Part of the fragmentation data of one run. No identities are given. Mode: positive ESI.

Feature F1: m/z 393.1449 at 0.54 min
# Product m/z|RA
384.207|0.034
357.042|0.035
311.156|0.032
293.096|0.112
289.055|0.058
276.077|0.106
275.082|1.000
274.092|0.044
273.082|0.069
259.020|0.030
258.076|0.034
257.070|0.118
245.108|0.031
227.736|0.039
211.048|0.029
207.055|0.051
205.115|0.029
200.097|0.033
195.043|0.032
194.941|0.032
193.040|0.294
177.065|0.032
176.033|0.056
175.029|0.384
161.045|0.033
157.018|0.143
145.072|0.033
136.065|0.035

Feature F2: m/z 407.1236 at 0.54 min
# Product m/z|RA
345.006|0.074
307.067|0.412
302.927|0.088
299.048|0.074
291.056|0.293
290.063|0.210
289.059|1.000
276.959|0.105
276.762|0.068
274.086|0.071
271.042|0.091
259.093|0.071
245.055|0.148
234.100|0.071
213.058|0.071
207.019|0.733
193.041|0.213
189.009|0.994
186.061|0.097
181.089|0.068
181.065|0.099
173.009|0.088
171.028|0.114
170.002|0.077
156.037|0.102
152.991|0.153
140.011|0.099
138.055|0.074

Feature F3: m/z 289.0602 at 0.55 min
# Product m/z|RA
289.059|0.510
287.163|0.085
242.009|0.108
232.004|0.127
230.043|0.105
225.028|0.082
217.025|0.113
209.008|0.088
207.018|1.000
202.068|0.082
193.043|0.147
190.892|0.082
190.013|0.156
189.006|0.629
183.171|0.088
172.990|0.079
170.998|0.516
157.043|0.079
157.008|0.094
153.815|0.085
152.984|0.136
145.020|0.088
144.063|0.085
141.002|0.088
121.069|0.082
100.077|0.153
96.042|0.082
80.948|0.088

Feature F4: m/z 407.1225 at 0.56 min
# Product m/z|RA
381.957|0.053
360.030|0.049
325.045|0.065
322.111|0.047
319.048|0.056
308.079|0.059
307.070|0.061
307.031|0.043
291.064|0.087
290.059|0.102
289.060|1.000
276.089|0.059
273.045|0.163
271.042|0.059
269.016|0.043
267.068|0.049
260.035|0.058
246.033|0.061
209.012|0.041
207.017|0.201
206.766|0.055
192.008|0.046
189.008|0.501
187.058|0.052
175.028|0.041
170.999|0.315
118.084|0.050
117.074|0.046

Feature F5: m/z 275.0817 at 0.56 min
# Product m/z|RA
275.082|0.908
273.168|0.068
264.056|0.050
257.070|0.649
256.009|0.082
250.992|0.048
248.150|0.047
247.103|0.047
245.123|0.048
233.073|0.045
233.015|0.043
231.010|0.047
230.136|0.050
223.096|0.056
211.049|0.108
205.049|0.045
194.045|0.126
193.039|1.000
186.111|0.052
175.030|0.758
173.078|0.052
168.066|0.069
159.029|0.101
158.022|0.042
157.017|0.322
131.079|0.053
129.055|0.043
101.059|0.060

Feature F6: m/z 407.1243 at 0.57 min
# Product m/z|RA
399.213|0.086
337.050|0.080
336.141|0.080
314.172|0.102
308.070|0.111
307.067|0.266
306.980|0.102
291.047|0.119
290.050|0.230
289.061|1.000
288.192|0.080
287.049|0.080
273.044|0.213
271.055|0.091
262.015|0.100
225.021|0.080
208.031|0.086
207.021|0.496
204.047|0.080
190.007|0.186
189.008|0.731
183.090|0.083
175.027|0.097
172.993|0.091
168.074|0.097
143.115|0.086
143.004|0.078
130.084|0.102

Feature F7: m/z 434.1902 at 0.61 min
# Product m/z|RA
434.190|1.000
399.815|0.017
392.933|0.026
392.182|0.054
374.173|0.029
339.159|0.019
323.162|0.062
320.211|0.019
317.987|0.020
309.202|0.024
301.172|0.018
276.035|0.019
272.145|0.046
270.988|0.022
235.060|0.019
229.164|0.017
215.999|0.017
214.806|0.029
204.151|0.018
201.071|0.063
183.109|0.030
169.135|0.020
169.099|0.108
160.068|0.023
159.057|0.020
129.140|0.018
127.088|0.019
112.114|0.034

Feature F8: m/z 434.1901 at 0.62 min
# Product m/z|RA
434.190|1.000
419.168|0.025
417.175|0.037
416.203|0.018
416.186|0.015
392.172|0.045
366.132|0.014
350.123|0.013
325.034|0.016
323.153|0.022
317.002|0.013
316.088|0.023
306.133|0.028
306.092|0.020
304.148|0.015
291.016|0.013
266.095|0.023
240.178|0.020
239.187|0.015
235.051|0.016
230.131|0.019
201.075|0.028
198.160|0.013
195.062|0.013
173.041|0.017
169.100|0.102
151.087|0.020
112.119|0.015

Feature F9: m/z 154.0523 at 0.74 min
# Product m/z|RA
154.051|1.000
140.007|0.085
137.072|0.085
84.960|0.063

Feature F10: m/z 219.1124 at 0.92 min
# Product m/z|RA
219.111|0.832
217.106|1.000
212.956|0.140
209.922|0.126
203.110|0.145
202.110|0.168
195.968|0.075
191.063|0.075
168.065|0.093
158.121|0.178
146.966|0.122
124.080|0.327
98.021|0.112
90.055|0.369

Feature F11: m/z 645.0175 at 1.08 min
# Product m/z|RA
599.819|0.667
593.917|0.500
582.969|0.528
568.753|0.667
528.910|0.556
492.894|0.972
475.223|0.500
468.968|0.639
448.082|0.472
443.948|0.750
415.031|0.778
372.087|0.750
337.699|0.806
310.934|0.639
240.000|0.723
226.040|0.611
163.037|1.000

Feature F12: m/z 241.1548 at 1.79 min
# Product m/z|RA
241.155|0.318
239.146|0.124
222.140|0.045
196.899|0.066
196.129|0.106
195.124|0.159
178.116|0.145
154.025|0.071
134.093|0.347
134.074|0.053
133.087|0.690
119.918|0.061
107.071|0.122
90.064|0.479
89.061|1.000

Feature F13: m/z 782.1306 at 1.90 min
# Product m/z|RA
742.103|0.072
714.548|0.047
706.018|0.047
690.072|0.054
688.030|0.054
680.802|0.056
670.622|0.086
652.881|0.040
647.501|0.044
623.039|0.161
621.996|0.140
611.877|0.040
567.043|0.068
537.084|0.063
535.630|0.075
468.756|0.056
433.091|0.056
378.846|0.049
361.008|0.047
328.162|0.040
290.922|0.054
235.074|0.049
162.111|0.151
161.109|0.545
145.087|0.128
144.083|1.000
135.003|0.056
117.072|0.058

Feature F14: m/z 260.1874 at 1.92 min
# Product m/z|RA
260.184|1.000
256.117|0.456
243.099|0.437
237.009|0.272
223.161|0.340
213.048|0.311
207.104|0.777
188.067|0.281
182.994|0.272
175.114|0.388
174.114|0.913
171.084|0.272
144.074|0.243

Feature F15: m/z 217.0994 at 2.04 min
# Product m/z|RA
217.102|1.000
166.947|0.070
153.092|0.045
145.082|0.049
144.082|0.893
130.063|0.051
115.054|0.051
111.118|0.051
84.955|0.053

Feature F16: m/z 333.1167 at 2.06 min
# Product m/z|RA
333.118|1.000
331.163|0.060
330.960|0.053
315.191|0.085
314.207|0.046
314.185|0.064
309.078|0.060
307.142|0.062
304.158|0.060
287.155|0.083
279.899|0.050
273.026|0.039
272.916|0.053
257.951|0.053
255.005|0.071
247.085|0.050
239.154|0.124
231.085|0.078
227.203|0.044
221.963|0.060
201.092|0.057
201.061|0.085
189.067|0.092
166.109|0.073
159.086|0.069
157.103|0.053
141.071|0.037
137.092|0.062

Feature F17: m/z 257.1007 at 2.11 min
# Product m/z|RA
257.102|1.000
239.148|0.085
238.753|0.032
235.140|0.036
235.057|0.053
234.938|0.023
229.094|0.033
225.040|0.033
203.032|0.022
196.094|0.017
181.999|0.035
175.123|0.022
171.044|0.030
143.062|0.032
140.071|0.077
123.093|0.025
122.067|0.031
89.057|0.094
84.964|0.043

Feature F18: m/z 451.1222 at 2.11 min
# Product m/z|RA
451.125|1.000
449.243|0.060
449.200|0.051
449.159|0.084
430.210|0.089
430.168|0.084
413.164|0.062
404.002|0.076
353.149|0.076
351.150|0.060
345.055|0.076
335.157|0.069
332.171|0.056
331.875|0.062
331.177|0.133
311.087|0.056
310.975|0.062
307.106|0.049
297.133|0.076
290.922|0.082
280.028|0.053
250.054|0.089
211.092|0.058
165.071|0.071
147.089|0.051
142.935|0.049
107.052|0.071
86.098|0.064

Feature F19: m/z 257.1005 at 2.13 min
# Product m/z|RA
257.101|1.000
238.957|0.049
238.092|0.065
235.051|0.075
233.011|0.065
219.132|0.075
214.987|0.068
195.120|0.143
140.061|0.070
122.058|0.062
84.961|0.221

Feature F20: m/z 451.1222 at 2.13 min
# Product m/z|RA
451.122|1.000
449.145|0.118
449.106|0.050
448.189|0.059
440.103|0.056
408.216|0.077
405.844|0.053
398.113|0.086
391.026|0.068
380.175|0.062
339.044|0.091
336.105|0.056
331.170|0.156
320.277|0.091
320.108|0.068
315.072|0.074
310.075|0.094
283.184|0.077
277.153|0.100
270.159|0.074
252.083|0.077
247.085|0.103
241.003|0.103
230.112|0.080
225.981|0.109
142.940|0.106
131.075|0.065

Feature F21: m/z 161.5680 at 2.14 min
# Product m/z|RA
148.059|1.000
145.018|0.183
140.058|0.099
139.054|0.960
127.048|0.083
126.044|0.349
118.999|0.075
115.096|0.065
113.036|0.199
100.079|0.062
98.975|0.089
91.024|0.091
84.962|0.059

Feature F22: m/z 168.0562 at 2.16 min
# Product m/z|RA
168.056|1.000
163.010|0.032
162.967|0.034
155.049|0.101
151.029|0.025
148.056|0.040
147.040|0.040
144.997|0.044
139.050|0.216
135.050|0.041
133.036|0.046
122.040|0.040
110.072|0.037
100.990|0.040
84.957|0.082

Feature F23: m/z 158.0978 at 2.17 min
# Product m/z|RA
158.097|1.000
152.998|0.043
143.074|0.301
143.041|0.060
142.066|0.041
135.969|0.025
134.985|0.038
125.001|0.062
121.050|0.051
117.018|0.030
116.005|0.043
115.056|0.057
112.072|0.027
106.994|0.071
98.988|0.055
95.088|0.046
87.047|0.046

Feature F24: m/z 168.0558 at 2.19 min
# Product m/z|RA
168.056|1.000
166.064|0.069
148.054|0.233
146.051|0.141
145.014|0.062
143.995|0.085
139.053|0.341
133.035|0.138
131.001|0.148
126.047|0.092
125.988|0.144
120.980|0.102
119.002|0.095
89.062|0.079
88.026|0.144
84.959|0.171

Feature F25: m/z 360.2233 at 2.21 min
# Product m/z|RA
360.223|0.199
358.198|0.090
342.214|0.102
339.338|0.105
325.195|0.090
308.182|0.274
307.176|1.000
295.130|0.110
247.066|0.092
245.140|0.217
228.912|0.087
225.121|0.115
220.140|0.090
219.125|0.693
219.010|0.095
201.125|0.125
198.131|0.077
183.106|0.102
177.111|0.082
175.098|0.481
142.090|0.084
135.106|0.077
133.089|0.113
131.071|0.363
120.088|0.079
116.073|0.115
89.051|0.115
87.045|0.964

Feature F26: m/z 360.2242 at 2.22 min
# Product m/z|RA
360.226|0.289
350.690|0.074
341.227|0.083
341.181|0.142
336.085|0.088
325.177|0.118
321.090|0.074
312.195|0.074
308.181|0.188
307.176|1.000
305.123|0.081
263.148|0.171
256.075|0.068
243.064|0.066
225.124|0.068
219.121|0.339
201.111|0.144
196.089|0.094
180.096|0.072
175.085|0.083
171.187|0.070
171.147|0.072
133.089|0.208
132.070|0.079
131.070|0.206
117.090|0.074
116.069|0.088
87.045|0.742

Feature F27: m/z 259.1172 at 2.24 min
# Product m/z|RA
259.116|1.000
253.062|0.131
243.117|0.052
240.895|0.038
235.054|0.131
211.087|0.063
207.055|0.054
189.043|0.268
185.141|0.117
179.047|0.056
171.031|0.061
138.991|0.054
130.047|0.050
120.984|0.108
93.072|0.052
84.962|0.155

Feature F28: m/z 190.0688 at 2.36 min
# Product m/z|RA
190.070|1.000
181.041|0.114
179.028|0.057
173.064|0.046
169.041|0.068
165.978|0.042
163.025|0.048
161.066|0.388
159.054|0.125
148.058|0.217
142.037|0.061
140.950|0.053
139.051|0.068
139.017|0.048
137.093|0.044
135.051|0.068
125.989|0.083
104.030|0.061

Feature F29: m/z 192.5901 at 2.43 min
# Product m/z|RA
190.087|0.076
176.094|0.143
175.113|0.127
174.052|0.057
170.973|0.079
169.973|0.070
159.122|0.073
148.062|0.086
147.114|0.092
146.058|1.000
138.035|0.086
134.975|0.098
134.066|0.098
133.103|0.095
128.051|0.083
122.056|0.105
118.969|0.067
105.073|0.114
84.044|0.063

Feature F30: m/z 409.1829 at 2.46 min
# Product m/z|RA
409.183|0.766
407.190|1.000
361.157|0.022
275.108|0.021

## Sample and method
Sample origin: Homo sapiens
Mass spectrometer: maXis impact HD
Method: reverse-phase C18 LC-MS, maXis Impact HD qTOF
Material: stool (fecal swab)
Extract: 90% ethanol-water
Project: American Gut Phase 1 - Metabolomics
Keywords: human, stool, fecal, metabolome
